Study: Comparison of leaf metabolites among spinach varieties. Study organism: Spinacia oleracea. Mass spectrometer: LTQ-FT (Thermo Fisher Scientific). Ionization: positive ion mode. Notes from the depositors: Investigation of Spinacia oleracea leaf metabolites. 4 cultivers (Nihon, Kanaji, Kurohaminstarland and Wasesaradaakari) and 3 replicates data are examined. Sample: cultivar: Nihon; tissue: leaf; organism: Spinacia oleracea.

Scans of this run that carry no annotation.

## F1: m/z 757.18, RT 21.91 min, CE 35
strong (>30%): 347.06
medium (5-30%): 332.18 389.04 509.02
weak (<5%): 491.12 739.14

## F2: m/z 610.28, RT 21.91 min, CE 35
strong (>30%): 397.21 398.27 448.18 449.18 578.36
medium (5-30%): 195.12 196.23 236.19 365.20 366.21 368.18 369.17 436.12 437.10
weak (<5%): 175.29 192.08 224.36 237.19 334.30 337.18 354.28 367.36 413.31 435.24 577.27 592.20 593.34

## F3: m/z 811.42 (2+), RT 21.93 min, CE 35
strong (>30%): 680.52 736.86
medium (5-30%): 666.16 679.72 722.72 788.28 793.58 1066.51 1164.46 1165.49 1222.52
weak (<5%): 666.93 671.49 723.46 728.10 788.92 801.69 994.40 1065.48 1166.53 1221.76

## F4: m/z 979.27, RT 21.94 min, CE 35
strong (>30%): 887.55 896.60 914.01 918.39 938.90 942.23 966.05
medium (5-30%): 389.23 655.45 811.59 817.23 817.85 881.35 947.09 949.48 959.19 961.61 962.52
weak (<5%): 379.35 852.04 960.70

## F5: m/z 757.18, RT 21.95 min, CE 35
strong (>30%): 347.08
medium (5-30%): 332.15 389.07
weak (<5%): 491.22 509.07 739.08

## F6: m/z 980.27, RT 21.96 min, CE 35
strong (>30%): 818.38 918.29 961.84
medium (5-30%): 343.07 357.30 389.21 390.38 480.36 701.46 804.74 810.83 817.31 861.22 866.57 925.14 931.13 939.37 948.32
weak (<5%): 339.24

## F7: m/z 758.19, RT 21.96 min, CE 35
strong (>30%): 347.06 348.17
medium (5-30%): 332.21 333.19 389.06 390.23 492.14 510.15 584.36 740.03 745.33
weak (<5%): 315.08 331.18 491.00 508.86 516.54 518.44 585.31 724.57 727.56 731.17 732.14 734.56 741.43

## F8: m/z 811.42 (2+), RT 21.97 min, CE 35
strong (>30%): 680.24 736.92
medium (5-30%): 666.43 680.92 722.74 788.56 793.62 1066.43 1164.40 1165.50 1222.43
weak (<5%): 723.49 728.03 994.54 995.40 1065.45 1166.51 1221.63 1223.62

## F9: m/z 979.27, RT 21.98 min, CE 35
strong (>30%): 471.08 543.42 652.07 775.60 803.25 810.33 817.35 821.62 922.91
medium (5-30%): 597.00 809.53

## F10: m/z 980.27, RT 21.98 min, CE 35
strong (>30%): 479.98 649.08 817.45 818.52 877.81 918.05 919.13 962.29 964.55 966.63
medium (5-30%): 318.24 345.06 390.36 672.75 691.76 717.05 718.80

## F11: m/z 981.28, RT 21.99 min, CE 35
strong (>30%): 801.50 920.51 969.48
medium (5-30%): 375.36 480.24 554.58 593.46 607.37 761.06 787.39 823.31 829.77 840.21 877.65 891.35 893.73 919.56 937.12 948.99

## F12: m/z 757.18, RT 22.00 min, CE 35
strong (>30%): 347.12
medium (5-30%): 332.13 389.27
weak (<5%): 491.00 509.15 734.14 739.07

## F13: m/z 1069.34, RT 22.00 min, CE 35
strong (>30%): 441.23 674.20 845.27 875.24 911.87 929.22 955.10 988.01 990.78 1017.64 1036.24
medium (5-30%): 297.10 298.39 652.23 670.04 785.25 861.07 1037.52 1041.64

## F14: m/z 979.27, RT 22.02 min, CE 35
strong (>30%): 959.21
medium (5-30%): 599.41 817.23

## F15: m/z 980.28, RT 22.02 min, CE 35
strong (>30%): 910.21 941.25 947.62
medium (5-30%): 338.94 360.51 481.22 524.24 594.04 645.50 656.33 774.69 800.37 816.45 861.18 940.26

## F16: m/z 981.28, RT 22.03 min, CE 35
strong (>30%): 415.16 430.14 733.27 809.68 812.33 819.10 826.09 849.40 949.70 963.49
medium (5-30%): 423.88 604.31 740.41 845.21 878.26

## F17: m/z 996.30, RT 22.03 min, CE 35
strong (>30%): 682.41 842.34 882.49 929.37 933.81 934.73 950.27 963.61 971.76
medium (5-30%): 397.15 651.68 741.34 782.42 849.59 932.73 976.35

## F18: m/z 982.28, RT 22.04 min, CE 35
strong (>30%): 638.19 644.21 795.03 916.92 938.17 949.97
medium (5-30%): 304.21 523.31 626.92 809.62 810.56 812.59 890.70 917.74 956.94
weak (<5%): 480.94 817.56

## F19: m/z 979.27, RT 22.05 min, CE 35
strong (>30%): 918.49 945.96
medium (5-30%): 355.21 386.93 916.43

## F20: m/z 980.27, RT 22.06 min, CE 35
strong (>30%): 389.10 479.01 480.31 676.32 882.86 963.36 966.96
medium (5-30%): 339.02 359.28 384.19 409.20 564.37 624.22 640.80 688.38 817.81 863.37 880.66 953.93
weak (<5%): 857.55

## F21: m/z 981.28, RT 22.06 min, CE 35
strong (>30%): 389.22 395.17 433.23 481.21 623.25 712.51 740.96 802.39 819.46 859.65 949.28 963.55
medium (5-30%): 341.05 364.04 390.22 468.98 539.26 640.20 693.37 781.45 805.75 926.16 937.29 943.28 964.98

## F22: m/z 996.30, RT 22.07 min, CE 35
strong (>30%): 741.83 824.50 914.42 923.46 934.83 958.88 967.62 977.87
medium (5-30%): 332.21 964.46

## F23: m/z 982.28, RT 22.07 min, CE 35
strong (>30%): 351.32 422.53 432.27 683.38 802.14 860.68 921.40 944.29 964.79
medium (5-30%): 341.23 389.33 578.37 745.33 770.31 771.97 819.32 820.65 825.91 910.99

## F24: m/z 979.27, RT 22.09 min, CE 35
strong (>30%): 600.62 909.21 913.81 942.67
medium (5-30%): 683.24 730.57 840.51 927.28 929.82

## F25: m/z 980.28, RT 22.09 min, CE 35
strong (>30%): 553.29 810.42 889.92 921.69 926.24
medium (5-30%): 340.34 351.91 502.21 524.53 621.56 787.45 804.19 838.34 899.20 949.08 962.48
weak (<5%): 326.62 347.16 578.76 848.18

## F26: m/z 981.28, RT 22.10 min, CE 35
strong (>30%): 554.14 769.56 820.58 831.28 837.20 963.15
medium (5-30%): 430.37 496.64 500.34 585.32 623.78 671.61 726.51 761.15 782.13 784.16 819.62 946.09 949.40

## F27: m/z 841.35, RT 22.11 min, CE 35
strong (>30%): 647.19 652.13 684.09 809.17
medium (5-30%): 464.22 490.10 522.21 603.15 611.18 626.21 629.20 669.98 679.13 791.28
weak (<5%): 401.16 508.02 643.17 773.20 805.08 823.24

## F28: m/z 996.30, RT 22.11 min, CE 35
strong (>30%): 834.45 849.20 953.18 955.18 957.27 971.77
medium (5-30%): 509.54 543.44 641.99 692.31 774.28 840.40 841.56 938.45 975.78 976.45

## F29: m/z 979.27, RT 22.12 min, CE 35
strong (>30%): 758.47 913.97 916.60 918.26 933.22 946.10 947.17 950.54 960.91
medium (5-30%): 406.00 511.48 802.56 869.21 890.62 917.58 938.78

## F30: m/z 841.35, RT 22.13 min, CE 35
strong (>30%): 647.23 652.16 679.14 684.18 809.17
medium (5-30%): 464.23 490.17 522.20 626.29 629.17 669.98 791.26
weak (<5%): 401.21 603.10 611.12 643.11 765.12 773.21 805.23

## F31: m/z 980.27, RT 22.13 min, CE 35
strong (>30%): 501.19 918.39
medium (5-30%): 543.14 612.93 642.13 673.28 804.33 818.48 835.31 854.81 930.79 933.86 948.39

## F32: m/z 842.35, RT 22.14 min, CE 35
strong (>30%): 648.21 810.14
medium (5-30%): 626.21 627.29 647.38 652.14 653.16 671.03 679.45 680.27 684.30 685.24 792.28
weak (<5%): 401.14 464.22 465.25 490.08 491.21 522.08 523.07 604.18 612.26 630.16 644.17 670.16 750.17 766.28 774.14 806.11 824.16

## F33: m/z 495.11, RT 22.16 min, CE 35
strong (>30%): 333.11

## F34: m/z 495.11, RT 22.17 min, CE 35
strong (>30%): 333.08

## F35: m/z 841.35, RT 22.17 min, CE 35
strong (>30%): 647.27 684.20 809.24
medium (5-30%): 464.35 522.21 603.22 626.22 629.24 643.17 652.16 670.10 679.21 791.21
weak (<5%): 401.14 490.16 611.31 765.30 805.19

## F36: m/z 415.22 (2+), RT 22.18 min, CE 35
strong (>30%): 406.25

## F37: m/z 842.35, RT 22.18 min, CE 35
strong (>30%): 648.23 810.25
medium (5-30%): 604.19 626.42 627.33 630.26 647.15 652.19 653.25 679.18 680.27 684.27 685.17 792.25 809.65
weak (<5%): 401.06 402.18 465.27 490.21 491.14 522.13 523.18 612.11 644.23 670.40 671.09 766.11 774.19 806.05 824.27

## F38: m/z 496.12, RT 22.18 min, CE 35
strong (>30%): 333.06 334.05

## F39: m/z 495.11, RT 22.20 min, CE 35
strong (>30%): 333.04

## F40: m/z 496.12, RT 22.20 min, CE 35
strong (>30%): 333.08 334.14
